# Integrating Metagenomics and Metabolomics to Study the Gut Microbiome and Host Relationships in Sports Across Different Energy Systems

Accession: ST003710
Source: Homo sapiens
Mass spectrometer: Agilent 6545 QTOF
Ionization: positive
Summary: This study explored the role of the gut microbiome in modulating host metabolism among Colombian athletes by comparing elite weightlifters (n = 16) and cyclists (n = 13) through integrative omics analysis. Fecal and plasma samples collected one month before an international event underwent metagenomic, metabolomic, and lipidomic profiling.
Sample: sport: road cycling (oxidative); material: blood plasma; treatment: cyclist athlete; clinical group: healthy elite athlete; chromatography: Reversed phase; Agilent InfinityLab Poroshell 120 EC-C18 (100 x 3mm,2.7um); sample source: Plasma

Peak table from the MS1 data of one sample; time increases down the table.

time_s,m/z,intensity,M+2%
1073,952.480,2.1e3,-
1073,371.102,2.0e3,-
1073,90.933,2.0e3,-
1073,928.482,1.9e3,-
1073,930.489,1.8e3,-
1073,986.425,1.5e3,-
1074,702.214,6.4e3,71
1074,888.515,4.4e3,63
1074,799.030,3.9e3,-
1074,62.929,2.3e3,-
1074,896.533,2.3e3,-
1074,801.540,2.2e3,-
1074,114.956,2.0e3,-
1074,755.539,2.0e3,-
1074,984.423,2.0e3,-
1074,874.496,1.9e3,-
1074,653.430,1.8e3,-
1074,960.420,1.5e3,-
1075,799.603,4.6e3,-
1075,774.628,3.3e3,-
1075,91.940,3.0e3,-
1075,789.674,2.8e3,-
1075,1032.426,2.6e3,-
1075,803.536,2.6e3,-
1075,754.562,2.4e3,-
1075,816.626,2.2e3,-
1075,755.596,2.1e3,-
1075,123.117,2.0e3,-
1075,874.508,1.8e3,-
1075,954.488,1.7e3,-
1076,84.946,6.1e3,-
1076,811.534,4.7e3,-
1076,338.378,4.2e3,-
1076,177.112,2.5e3,-
1076,100.967,2.4e3,-
1076,101.958,2.4e3,-
1076,899.498,2.0e3,-
1076,910.513,1.9e3,-
1076,716.572,1.8e3,-
1076,1008.425,1.8e3,-
1076,166.878,1.8e3,-
1076,126.968,1.7e3,-
1076,912.989,1.4e3,-
1077,493.713,2.4e3,-
1077,485.358,2.3e3,-
1077,733.592,2.0e3,-
1077,722.586,1.9e3,-
1077,1036.434,1.7e3,-
1077,121.072,1.6e3,-
1078,862.503,5.4e3,-
1078,102.955,4.9e3,-
1078,861.501,4.7e3,-
1078,252.858,4.0e3,-
1078,149.875,3.1e3,-
1078,715.576,2.4e3,-
1078,494.711,2.4e3,-
1078,148.868,2.3e3,-
1078,526.330,2.2e3,-
1078,1010.429,2.0e3,-
1078,870.517,1.9e3,-
1078,897.458,1.5e3,-
1079,798.590,4.2e3,-
1079,86.941,3.0e3,-
1079,1034.425,2.7e3,-
1079,865.495,2.6e3,-
1079,813.546,2.4e3,-
1079,801.041,2.3e3,-
1079,599.505,2.0e3,-
1079,168.873,1.8e3,-
1079,909.510,1.8e3,-
1080,118.967,4.8e3,-
1080,324.791,2.9e3,-
1080,748.587,2.2e3,-
1080,885.554,1.5e3,-
1080,925.509,1.5e3,-
1081,59.931,6.2e3,-
1081,87.937,5.6e3,-
1081,504.345,2.8e3,-
1081,506.361,2.7e3,-
1081,799.658,2.6e3,-
1081,923.494,2.3e3,-
1081,891.503,2.0e3,-
1081,775.606,1.8e3,-
1081,873.506,1.6e3,-
1081,774.648,1.6e3,-
1081,898.467,1.6e3,-
1082,811.031,2.6e3,-
1082,585.375,1.9e3,-
1082,151.871,1.7e3,-
1083,74.938,3.6e3,-
1083,75.962,2.5e3,-
1083,361.168,2.4e3,-
1083,924.491,2.2e3,-
1083,826.546,2.1e3,-
1084,337.167,3.5e3,-
1084,79.938,2.6e3,-
1084,724.529,1.8e3,-
1084,352.340,1.7e3,-
1084,916.514,1.6e3,-
1084,706.591,1.6e3,-
1084,801.545,1.3e3,-
1084,876.510,1.3e3,-
1085,629.379,1.9e3,-
1085,419.317,1.6e3,-
1085,880.512,1.6e3,-
1086,502.331,3.5e3,-
1086,93.956,2.7e3,-
1086,850.543,2.4e3,-
1086,406.330,1.9e3,-
1086,726.549,1.8e3,-
1086,901.496,1.6e3,-
1086,114.091,1.5e3,-
1086,877.497,1.4e3,-
1086,857.494,1.2e3,-
1087,224.128,3.9e3,-
1087,661.528,2.0e3,-
1087,119.087,1.8e3,-
1087,867.503,1.8e3,-
1087,774.558,1.6e3,-
1087,104.107,1.2e3,-
1088,68.982,2.5e3,-
1088,733.602,1.8e3,-
1088,243.883,1.3e3,-
1088,753.562,1.3e3,-
1088,77.950,1.3e3,-
1088,101.959,1.1e3,-
1089,864.492,4.1e3,-
1089,141.113,1.8e3,-
1089,95.085,1.4e3,-
1089,175.148,1.3e3,-
1089,617.475,1.2e3,-
1090,83.930,2.2e3,-
1090,859.501,2.1e3,-
1090,75.936,1.9e3,-
1090,748.560,1.6e3,-
1090,876.464,1.6e3,-
1090,635.458,1.4e3,-
1090,895.499,1.3e3,-
1090,875.470,1.3e3,-
1090,871.503,1.3e3,-
1091,96.938,3.2e3,-
1091,866.510,2.2e3,-
1091,279.232,1.2e3,-
1091,559.471,1.1e3,-
1091,716.527,1.1e3,-
1092,101.949,2.5e3,-
1092,76.943,2.0e3,-
1092,99.963,1.7e3,-
1092,595.492,1.7e3,-
1092,118.097,1.5e3,-
1092,76.933,1.4e3,-
1092,343.196,1.2e3,-
1092,844.518,1.1e3,-
1092,789.551,1.1e3,-
1092,843.525,1.0e3,-
1093,619.492,3.5e3,-
1093,115.964,2.9e3,-
1093,281.249,2.7e3,-
1093,840.486,2.3e3,-
1093,67.998,1.9e3,-
1093,161.133,1.3e3,-
1093,92.903,1.2e3,-
1094,156.890,2.9e3,-
1094,149.059,1.7e3,-
1094,95.951,1.7e3,-
1095,133.930,1.9e3,-
1095,222.113,1.5e3,-
1095,105.070,1.3e3,-
1095,284.295,1.3e3,-
1095,202.873,1.2e3,-
1095,94.900,1.1e3,-
1096,107.049,2.8e3,-
1096,101.941,2.3e3,-
1096,575.468,2.0e3,-
1096,184.885,1.5e3,-
1096,57.070,1.4e3,-
1097,80.940,3.8e3,-
1097,99.925,3.3e3,-
1097,98.951,2.8e3,-
1097,117.945,1.2e3,-
1097,85.956,1.2e3,-
1097,411.266,1.1e3,-
1098,99.935,1.6e3,-
1098,319.194,1.3e3,-
1098,883.438,1.2e3,-
1099,165.055,1.3e3,-
1100,102.947,3.1e3,-
1100,67.935,2.6e3,-
1100,214.917,1.2e3,-
1100,200.857,1.1e3,-
1101,600.508,1.2e3,-
1102,117.935,5.5e3,-
1102,84.937,3.3e3,-
1102,86.946,1.9e3,-
1102,907.436,1.8e3,-
1102,909.439,1.5e3,60
1102,885.449,1.3e3,-
1102,568.430,1.2e3,-
1103,114.948,1.7e3,-
1103,174.008,1.3e3,-
1103,84.959,1.2e3,-
1104,140.951,2.7e3,-
1104,866.499,1.5e3,-
1104,91.955,1.2e3,-
1105,346.009,3.0e3,-
1105,549.416,1.5e3,-
1105,885.439,1.3e3,-
1105,870.546,1.1e3,63
1105,150.113,1.1e3,-
1106,243.006,2.4e3,-
1106,68.943,1.4e3,-
1106,133.102,1.3e3,-
1106,908.439,1.3e3,-
1107,302.020,6.2e3,-
1108,90.903,1.7e3,-
1108,64.927,1.1e3,-
1109,485.357,1.1e3,-
1109,114.091,1.1e3,-
1110,112.099,3.5e3,-
1111,157.005,1.2e3,-
1112,400.936,1.3e3,-
1112,335.168,1.1e3,-
1113,124.956,1.0e3,-
1115,132.102,1.6e3,-
1121,334.835,1.1e3,-
1123,330.845,1.6e3,-
1124,80.993,1.6e3,-
1125,262.857,1.4e3,-
1125,83.951,1.6e3,-
1125,102.013,1.3e3,-
1127,361.794,1.9e3,-
1127,312.803,1.4e3,-
1128,307.800,1.3e3,-
1129,521.773,1.1e3,-
1130,207.876,1.5e3,-
1131,128.962,1.3e3,-
1132,112.956,3.1e3,-
1132,144.867,2.6e3,-
1132,409.788,1.6e3,-
1132,233.799,1.5e3,-
1132,597.642,1.4e3,-
1132,716.642,1.1e3,-
1133,451.789,3.7e3,-
1133,525.714,2.2e3,-
1134,100.932,3.5e3,-
1134,379.833,1.6e3,-
1134,160.862,1.6e3,-
1134,512.821,1.3e3,-
1134,396.964,1.2e3,-
1134,85.929,1.2e3,-
1135,570.710,1.1e3,-
1135,347.817,1.1e3,-
1135,201.160,1.1e3,-
1136,424.831,2.4e3,-
1136,141.114,1.1e3,-
1137,217.860,1.6e3,-
1137,365.790,1.3e3,-
1137,92.947,1.1e3,-
1138,379.784,2.0e3,-
1138,471.796,1.7e3,-
1140,334.836,2.3e3,-
1141,480.717,2.5e3,-
1141,296.808,1.3e3,-
1142,235.870,4.6e3,-
1142,278.846,1.4e3,-
1143,131.974,1.6e3,-
1143,88.982,1.2e3,-
1144,90.958,4.0e3,-
1145,128.972,1.2e3,-
1146,107.950,3.2e3,-
1146,89.950,2.3e3,-
1146,180.887,1.8e3,-
1146,279.805,1.2e3,-
1146,453.728,1.1e3,-
1147,406.791,2.1e3,-
1147,294.791,1.1e3,-
1148,363.825,1.1e3,-
1150,320.793,1.1e3,-
1150,128.962,1.1e3,-
1151,453.823,1.7e3,-
1151,79.007,1.3e3,-
1151,88.969,1.2e3,-
1151,362.793,1.1e3,-
1154,90.974,2.4e3,-
1154,125.927,1.6e3,-
1155,106.953,1.1e3,-
1155,119.950,1.0e3,-
1156,130.966,3.9e3,-
1156,89.966,1.3e3,-
1156,478.719,1.2e3,-
1156,79.006,1.0e3,-
1157,87.944,2.5e3,-
1158,206.917,3.5e3,-
1158,671.643,1.2e3,-
1158,170.915,1.1e3,-
1159,74.953,2.5e3,-
1159,409.788,1.3e3,-
1159,60.995,1.1e3,-
1160,96.961,2.3e3,-
1161,83.941,1.9e3,-
1162,101.948,2.1e3,-
1163,71.949,4.1e3,-
1163,55.943,2.0e3,-
1163,251.810,1.9e3,-
1163,195.875,1.7e3,-
1164,178.872,4.0e3,-
1164,143.859,2.3e3,-
1164,85.929,1.2e3,-
1164,174.900,1.1e3,-
1164,189.865,1.1e3,-
1164,175.869,1.1e3,-
1165,73.938,7.1e3,-
1165,100.948,4.9e3,-
1165,312.802,1.9e3,-
1166,244.866,2.0e3,-
1166,74.945,1.7e3,-
1166,53.939,1.6e3,-
1166,159.875,1.6e3,-
1166,319.794,1.5e3,-
1166,106.953,1.4e3,-
1166,104.947,1.4e3,-
1167,56.942,6.7e3,-
1167,177.865,5.0e3,-
1167,162.877,4.2e3,-
1167,113.975,1.7e3,-
1167,296.807,1.5e3,-
1167,453.810,1.1e3,-
1168,161.870,5.1e3,-
1168,122.964,2.1e3,-
1168,178.922,1.6e3,-
1168,230.890,1.5e3,-
1168,284.807,1.5e3,-
1168,440.719,1.1e3,-
1169,179.880,6.6e3,-
1169,509.719,4.8e3,-
1169,73.962,3.5e3,-
1169,84.946,1.5e3,-
1169,246.892,1.2e3,-
1169,216.872,1.1e3,-
1170,97.932,2.6e3,-
1170,103.940,2.2e3,-
1170,160.862,1.7e3,-
1170,435.719,1.6e3,-
1171,218.867,6.7e3,-
1171,196.883,3.2e3,-
1171,188.877,2.3e3,-
1171,480.765,2.1e3,-
1171,177.885,1.8e3,-
1171,190.898,1.3e3,-
1171,496.711,1.1e3,-
1172,91.955,4.4e3,-
1172,86.937,3.4e3,-
1172,70.958,2.0e3,-
1172,70.951,2.0e3,-
1172,197.890,2.0e3,-
1172,316.796,1.8e3,-
1172,109.944,1.7e3,-
1172,111.968,1.5e3,-
1172,114.965,1.3e3,-
1172,507.723,1.2e3,-
1172,98.971,1.1e3,-
1172,125.927,1.0e3,-
1173,208.883,4.5e3,-
1173,82.938,1.9e3,-
1173,202.872,1.9e3,-
1173,324.802,1.4e3,-
1173,141.958,1.3e3,-
1173,97.969,1.3e3,-
1173,396.964,1.2e3,-
1173,613.638,1.1e3,-
1174,118.943,5.2e3,-
1174,115.943,4.6e3,-
1174,88.942,4.1e3,-
1174,57.935,1.9e3,-
1174,201.864,1.3e3,-
1175,74.936,2.3e3,-
1175,219.868,1.2e3,-
1175,167.929,1.1e3,-
1176,101.940,2.1e3,-
1176,55.949,1.6e3,-
1177,247.863,1.4e3,-
1177,236.877,1.3e3,-
1177,205.859,1.2e3,-
1177,114.935,1.2e3,-
1177,106.962,1.1e3,-
1178,69.934,3.0e3,-
1178,79.942,2.8e3,-
1179,100.968,1.1e3,-
1180,89.959,1.8e3,-
1180,170.867,1.5e3,-
1181,90.974,2.7e3,-
1185,76.943,1.6e3,-
1186,82.944,1.2e3,-
1187,106.953,1.2e3,-
1187,103.955,1.1e3,-
1188,68.943,1.1e3,-
1191,131.973,1.8e3,-
1191,89.950,1.6e3,-
1191,79.006,1.4e3,-
1194,101.950,1.5e3,-
